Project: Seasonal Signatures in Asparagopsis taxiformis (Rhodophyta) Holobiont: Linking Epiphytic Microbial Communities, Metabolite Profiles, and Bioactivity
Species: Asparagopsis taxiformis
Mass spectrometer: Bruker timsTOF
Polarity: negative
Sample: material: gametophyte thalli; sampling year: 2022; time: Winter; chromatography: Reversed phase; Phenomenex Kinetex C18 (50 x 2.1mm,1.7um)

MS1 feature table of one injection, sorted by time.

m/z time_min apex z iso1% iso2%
755.4319 11.00 2.6e3 - - -
755.5293 11.00 2.5e3 - - -
100.9338 11.00 2.5e3 - - -
174.0776 11.00 2.4e3 - - -
299.0452 11.00 2.3e3 - - -
719.0651 11.00 2.3e3 - - -
705.5071 11.00 2.3e3 - - -
719.7209 11.00 2.2e3 - - -
383.1753 11.00 2.2e3 - - -
840.4999 11.00 2.2e3 - - -
718.9967 11.00 2.2e3 - - -
697.4093 11.00 2.1e3 - - -
121.0297 11.00 2.1e3 - - -
705.4740 11.00 2.1e3 - - -
826.4833 11.00 2.1e3 - - -
704.8713 11.00 2.0e3 - - -
931.4793 11.00 2.0e3 - - -
705.0428 11.00 2.0e3 - - -
719.8516 11.00 1.9e3 - - -
536.3839 11.00 1.9e3 - - -
144.9650 11.00 1.9e3 - - -
585.3608 11.00 1.9e3 - - -
1004.3505 11.00 1.7e3 - - -
621.4835 11.00 1.7e3 - - -
705.7839 11.00 1.6e3 - - -
481.3029 11.00 1.6e3 - - -
908.4437 11.00 1.6e3 - - -
731.4438 11.04 4.3e3 - - -
701.5442 11.04 4.2e3 1 64 -
920.4671 11.04 4.0e3 1 76 -
555.3105 11.04 4.0e3 - - -
328.2869 11.04 3.9e3 - - -
866.5023 11.04 3.9e3 - - -
403.3255 11.04 3.9e3 - - -
659.2938 11.04 3.8e3 - - -
1045.4152 11.04 3.8e3 - - -
909.4331 11.04 3.8e3 1 59 -
569.3298 11.04 3.6e3 1 57 54
553.3120 11.04 3.5e3 - - -
710.2659 11.04 3.2e3 - - -
735.5274 11.04 3.1e3 1 58 -
856.4727 11.04 3.1e3 - - -
726.6264 11.04 3.0e3 - - -
737.4695 11.04 3.0e3 1 63 -
820.4976 11.04 3.0e3 - - -
657.3367 11.04 2.9e3 - - -
680.6209 11.04 2.8e3 - - -
631.2901 11.04 2.5e3 - - -
485.2724 11.04 2.4e3 - - -
501.4171 11.04 2.4e3 - - -
279.8134 11.04 2.4e3 - - -
443.1422 11.04 2.4e3 - - -
1012.3794 11.04 2.3e3 - - -
357.3202 11.04 2.3e3 - - -
311.1180 11.04 2.1e3 - - -
253.0936 11.04 2.1e3 - - -
719.1971 11.04 2.0e3 - - -
913.5760 11.04 1.8e3 - - -
736.5298 11.04 1.8e3 - - -
262.8218 11.04 1.7e3 - - -
647.3080 11.04 1.7e3 - - -
455.2727 11.04 1.7e3 - - -
237.0988 11.04 1.6e3 - - -
580.3057 11.07 2.8e3 - - -
127.0017 11.07 2.7e3 - - -
724.5019 11.07 2.5e3 - - -
880.5192 11.07 2.5e3 - - -
614.3591 11.07 2.4e3 - - -
515.2825 11.07 2.3e3 - - -
756.5300 11.07 2.3e3 - - -
963.4462 11.07 2.1e3 - - -
118.9184 11.07 1.7e3 - - -
578.4804 11.10 3.6e3 - - -
1002.3522 11.10 2.8e3 - - -
855.5461 11.13 4.4e3 1 52 -
161.1007 11.13 4.3e3 - - -
393.3745 11.13 2.7e3 - - -
732.3318 11.13 1.6e3 - - -
1019.3715 11.16 2.9e3 - - -
591.4318 11.16 1.5e3 - - -
755.5679 11.19 4.6e3 1 52 -
984.3907 11.19 2.8e3 1 52 -
955.4197 11.19 2.8e3 - - -
1032.4016 11.19 2.1e3 - - -
1021.3708 11.19 2.1e3 - - -
725.4563 11.19 1.6e3 - - -
994.4111 11.19 1.4e3 - - -
343.0204 11.21 3.5e3 - - -
684.3720 11.21 2.3e3 - - -
126.9215 11.21 1.6e3 - - -
834.6789 11.21 1.2e3 - - -
616.4807 11.24 3.0e3 - - -
269.2497 11.24 1.1e3 - - -
320.9991 11.26 3.9e3 - - -
302.9883 11.26 2.5e3 - - -
907.5647 11.28 3.4e3 - - -
843.5285 11.30 4.1e3 1 60 -
857.5432 11.30 3.5e3 - - -
869.4638 11.30 2.5e3 - - -
825.4579 11.30 2.5e3 - - -
823.4570 11.30 2.3e3 - - -
883.4825 11.30 1.7e3 - - -
411.3486 11.30 1.6e3 - - -
326.2706 11.35 3.6e3 - - -
594.4746 11.35 2.5e3 - - -
775.5916 11.37 2.2e3 - - -
391.0217 11.39 3.5e3 - - -
496.2829 11.39 3.4e3 - - -
298.2395 11.39 2.9e3 - - -
556.3021 11.39 2.3e3 - - -
332.2973 11.39 1.3e3 - - -
476.2760 11.42 4.3e3 - - -
680.3189 11.42 1.9e3 - - -
793.5145 11.44 3.6e3 - - -
379.3589 11.44 2.6e3 - - -
787.5492 11.44 2.3e3 - - -
405.0369 11.44 1.8e3 - - -
703.3009 11.44 1.5e3 - - -
807.5264 11.46 2.8e3 1 62 -
134.8948 11.46 2.0e3 - - -
664.5159 11.51 2.0e3 - - -
732.4073 11.53 2.4e3 - - -
674.2897 11.53 1.4e3 - - -
974.5694 11.55 2.2e3 - - -
411.1699 11.55 1.3e3 - - -
221.1547 11.55 1.1e3 - - -
720.2952 11.57 3.5e3 - - -
271.2286 11.57 1.7e3 - - -
567.4831 11.59 1.8e3 - - -
973.5666 11.61 3.5e3 - - -
236.1059 11.61 1.5e3 - - -
975.5660 11.62 1.8e3 - - -
253.2181 11.62 1.1e3 - - -
566.4795 11.64 3.5e3 - - -
100.9337 11.64 1.4e3 - - -
118.9186 11.66 1.5e3 - - -
331.2860 11.66 1.4e3 - - -
172.9583 11.68 2.7e3 - - -
316.8897 11.68 2.2e3 - - -
161.1006 11.68 1.6e3 - - -
237.9162 11.70 4.3e3 - - -
240.9087 11.70 3.0e3 - - -
378.8524 11.70 2.6e3 - - -
318.8860 11.70 2.6e3 - - -
180.9410 11.70 2.4e3 - - -
239.9123 11.70 2.2e3 - - -
100.9680 11.70 2.2e3 - - -
314.8941 11.70 1.9e3 - - -
382.8406 11.70 1.5e3 - - -
376.8567 11.72 3.6e3 - - -
154.9476 11.72 2.6e3 - - -
374.8609 11.73 2.4e3 - - -
176.9495 11.75 2.5e3 - - -
158.9389 11.75 1.3e3 - - -
445.2406 11.75 1.2e3 - - -
178.9453 11.77 2.5e3 - - -
904.4765 11.79 2.1e3 - - -
276.8754 11.80 1.4e3 - - -
959.5717 11.85 1.5e3 - - -
134.8949 11.92 2.3e3 - - -
188.9058 11.94 2.4e3 - - -
180.9266 11.94 1.7e3 - - -
286.8914 11.96 2.7e3 - - -
352.8636 11.98 4.0e3 - - -
246.8988 11.98 3.2e3 - - -
118.9519 12.00 2.8e3 - - -
392.8570 12.02 2.9e3 - - -
354.8598 12.02 1.5e3 - - -
114.9345 12.09 2.3e3 - - -
270.9431 12.11 2.4e3 - - -
840.7012 12.11 2.0e3 - - -
652.7903 12.11 1.9e3 - - -
474.8486 12.11 1.5e3 - - -
758.7532 12.11 1.4e3 - - -
295.9070 12.11 1.3e3 - - -
852.7182 12.11 1.2e3 - - -
117.9288 12.13 4.6e3 - - -
562.8014 12.15 2.7e3 - - -
580.8142 12.15 2.7e3 - - -
246.9429 12.15 2.1e3 - - -
573.8106 12.15 1.7e3 - - -
322.8996 12.15 1.4e3 - - -
567.8036 12.15 1.4e3 - - -
362.8911 12.15 1.4e3 - - -
376.9074 12.17 4.0e3 - - -
640.7828 12.17 3.2e3 1 57 -
930.6909 12.17 2.8e3 - - -
620.7870 12.17 2.7e3 - - -
646.7881 12.17 1.8e3 - - -
534.8201 12.17 1.8e3 - - -
626.7923 12.17 1.8e3 - - -
746.7482 12.17 1.8e3 - - -
414.8653 12.17 1.5e3 - - -
768.7367 12.17 1.5e3 - - -
328.8917 12.17 1.4e3 - - -
361.8827 12.17 1.4e3 - - -
408.8566 12.19 4.2e3 - - -
665.7810 12.19 4.1e3 - - -
456.8355 12.19 3.7e3 - - -
685.7776 12.19 3.3e3 - - -
